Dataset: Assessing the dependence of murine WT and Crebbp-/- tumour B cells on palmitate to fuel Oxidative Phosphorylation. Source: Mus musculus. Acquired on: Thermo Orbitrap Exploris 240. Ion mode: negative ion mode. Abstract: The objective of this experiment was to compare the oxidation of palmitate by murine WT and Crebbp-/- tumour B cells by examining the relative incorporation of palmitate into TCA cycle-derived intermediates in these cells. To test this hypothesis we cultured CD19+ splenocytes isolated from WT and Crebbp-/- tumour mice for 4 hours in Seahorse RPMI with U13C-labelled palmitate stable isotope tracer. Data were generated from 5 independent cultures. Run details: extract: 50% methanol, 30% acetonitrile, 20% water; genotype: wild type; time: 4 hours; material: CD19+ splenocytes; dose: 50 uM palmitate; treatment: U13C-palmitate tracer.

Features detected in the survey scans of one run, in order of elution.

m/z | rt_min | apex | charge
76.988 | 7.89 | 4.6e4 | -
239.112 | 7.89 | 3.8e4 | -
488.141 | 7.89 | 3.3e4 | -
299.097 | 7.90 | 6.5e5 | 1
510.185 | 7.90 | 1.9e5 | 1
321.079 | 7.90 | 8.3e4 | -
277.115 | 7.90 | 7.5e4 | -
453.133 | 7.90 | 5.1e4 | -
300.026 | 7.90 | 5.1e4 | -
721.274 | 7.90 | 4.8e4 | -
132.043 | 7.90 | 3.5e4 | -
285.082 | 7.92 | 5.1e5 | 1
113.036 | 7.92 | 4.3e5 | -
320.090 | 7.92 | 3.5e5 | -
114.020 | 7.92 | 2.3e5 | -
553.222 | 7.92 | 1.6e5 | -
496.169 | 7.92 | 1.2e5 | -
307.064 | 7.92 | 6.9e4 | -
306.010 | 7.92 | 6.5e4 | -
171.026 | 7.92 | 4.5e4 | -
263.100 | 7.92 | 4.3e4 | -
215.029 | 7.92 | 4.0e4 | -
331.008 | 7.92 | 3.6e4 | -
707.258 | 7.92 | 3.6e4 | -
364.103 | 7.92 | 3.5e4 | -
323.073 | 7.92 | 3.5e4 | -
153.028 | 7.94 | 1.8e5 | -
382.989 | 7.94 | 6.7e4 | -
575.204 | 7.94 | 5.3e4 | -
187.004 | 7.94 | 4.4e4 | -
251.005 | 7.94 | 3.2e4 | -
272.883 | 7.95 | 4.3e5 | -
195.906 | 7.95 | 3.4e5 | -
165.058 | 7.95 | 1.0e5 | -
341.109 | 7.95 | 3.6e4 | -
141.019 | 7.95 | 3.2e4 | -
193.021 | 7.97 | 1.2e5 | -
342.072 | 7.97 | 9.6e4 | -
188.056 | 7.97 | 6.8e4 | -
258.992 | 7.97 | 5.3e4 | -
